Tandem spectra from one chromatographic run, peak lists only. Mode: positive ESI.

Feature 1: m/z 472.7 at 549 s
[(173.5,0.265) (317.5,0.341) (345.5,0.467) (363.5,0.405) (377.5,0.433) (391.5,0.477) (391.6,0.307) (395.6,0.398) (405.6,0.626) (405.6,0.460) (423.6,1.000) (423.6,0.276) (424.6,0.327) (437.6,0.620) (437.6,0.480) (438.7,0.151) (455.6,0.474)]

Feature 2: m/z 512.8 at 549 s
[(131.2,1.000) (173.5,0.107) (327.4,0.089) (387.5,0.135) (387.6,0.092) (401.6,0.102) (405.6,0.116) (419.6,0.190) (419.6,0.098) (429.6,0.094) (433.6,0.146) (437.6,0.100) (447.6,0.196) (447.6,0.217) (461.7,0.083) (462.7,0.062) (465.6,0.320) (465.7,0.164) (466.6,0.164) (479.7,0.241) (479.7,0.244) (480.7,0.120) (497.7,0.154) (497.7,0.083) (497.8,0.127) (498.7,0.096)]

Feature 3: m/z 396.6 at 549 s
[(241.4,0.302) (259.4,0.290) (273.4,0.283) (273.4,0.278) (287.4,0.331) (301.4,0.497) (305.4,0.296) (319.5,0.584) (329.5,0.599) (333.5,0.419) (343.5,0.243) (347.5,0.757) (361.5,0.697) (361.6,0.373) (365.5,0.291) (379.6,1.000)]

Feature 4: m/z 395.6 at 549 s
[(243.3,0.425) (257.4,0.386) (301.4,0.516) (303.4,0.380) (317.5,0.476) (317.5,0.373) (319.5,0.420) (329.5,0.635) (333.5,0.456) (345.5,0.399) (345.5,0.354) (347.5,0.697) (361.5,0.757) (363.5,0.602) (379.6,1.000) (395.6,0.501)]

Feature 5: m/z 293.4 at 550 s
[(145.2,0.397) (159.3,0.280) (163.2,0.285) (173.3,0.623) (173.5,0.376) (187.3,0.277) (201.3,0.467) (205.3,0.283) (215.3,0.448) (229.3,0.208) (233.3,0.705) (233.4,0.259) (261.4,1.000) (261.4,0.343) (275.4,0.396) (293.4,0.460) (293.5,0.615)]

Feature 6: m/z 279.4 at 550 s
[(97.2,0.156) (109.2,0.170) (115.2,0.068) (126.1,0.079) (133.2,0.146) (153.2,1.000) (161.3,0.219) (175.3,0.142) (189.3,0.188) (189.3,0.126) (203.3,0.163) (203.3,0.147) (207.3,0.138) (221.3,0.321) (231.4,0.135) (249.4,0.377) (249.4,0.138) (263.4,0.210)]

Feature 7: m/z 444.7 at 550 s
[(275.4,0.303) (289.4,0.297) (317.5,0.450) (331.5,0.300) (335.4,0.343) (335.5,0.383) (345.5,0.326) (349.5,0.460) (363.5,0.320) (367.5,0.404) (377.5,0.756) (391.6,0.339) (395.5,0.443) (395.6,1.000) (409.6,0.790) (427.6,0.397)]

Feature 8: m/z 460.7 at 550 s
[(167.2,0.325) (173.5,0.424) (291.4,0.302) (301.4,0.359) (305.4,0.380) (319.4,0.381) (333.5,0.503) (351.5,0.417) (361.5,0.505) (365.5,0.458) (379.5,0.502) (393.5,0.607) (393.6,0.410) (411.6,1.000) (425.6,0.454) (443.6,0.355) (460.7,0.387) (460.7,0.302)]

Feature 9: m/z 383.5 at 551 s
[(115.2,0.644) (157.2,0.449) (203.3,0.431) (231.3,0.544) (245.4,0.668) (273.4,0.525) (289.4,0.526) (291.4,0.470) (305.4,0.486) (307.5,0.598) (317.5,0.494) (321.5,0.476) (335.5,0.754) (349.5,0.733) (367.5,0.485) (367.5,1.000) (383.7,0.280)]

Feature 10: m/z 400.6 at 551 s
[(203.3,0.285) (231.3,0.354) (245.4,0.471) (263.4,0.325) (273.4,0.421) (291.4,0.478) (305.4,0.645) (319.4,0.428) (323.5,0.511) (333.5,0.489) (337.5,0.290) (351.5,1.000) (365.5,0.653) (365.6,0.320) (383.5,0.706) (400.6,0.327) (400.7,0.221)]

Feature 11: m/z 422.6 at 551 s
[(113.1,0.286) (313.5,0.361) (327.5,0.407) (331.5,0.320) (341.5,0.302) (345.5,0.334) (345.5,0.551) (355.5,0.362) (359.5,0.373) (373.5,0.302) (373.5,0.574) (387.5,0.323) (387.6,0.573) (405.6,0.397) (405.6,1.000) (422.6,0.378) (422.6,0.454)]

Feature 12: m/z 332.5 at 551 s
[(149.2,0.277) (149.2,0.174) (187.3,0.232) (205.3,0.638) (215.3,0.257) (223.4,0.195) (233.3,0.689) (237.4,0.514) (247.4,1.000) (251.4,0.341) (265.4,0.687) (279.4,0.884) (297.5,0.202) (315.5,0.233) (332.6,0.251) (332.6,0.217)]

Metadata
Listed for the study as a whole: Synechococcus, environmental samples
MS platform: Orbitrap ID-X
Study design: Interlaboratory comparison of LC-MS analysis of marine dissolved organic matter and algal extracts. Samples include algal extracts (A), a mixture (M), and dilutions/mixtures thereof, with blanks and QC mixes measured in triplicate in positive mode.
Run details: extract: PPL solid-phase extraction; method: Orbitrap ID-X, positive mode, MS2
Data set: DOM Interlab-LCMS 2021 - lab13
Tags: DOM, Interlab study
Accession: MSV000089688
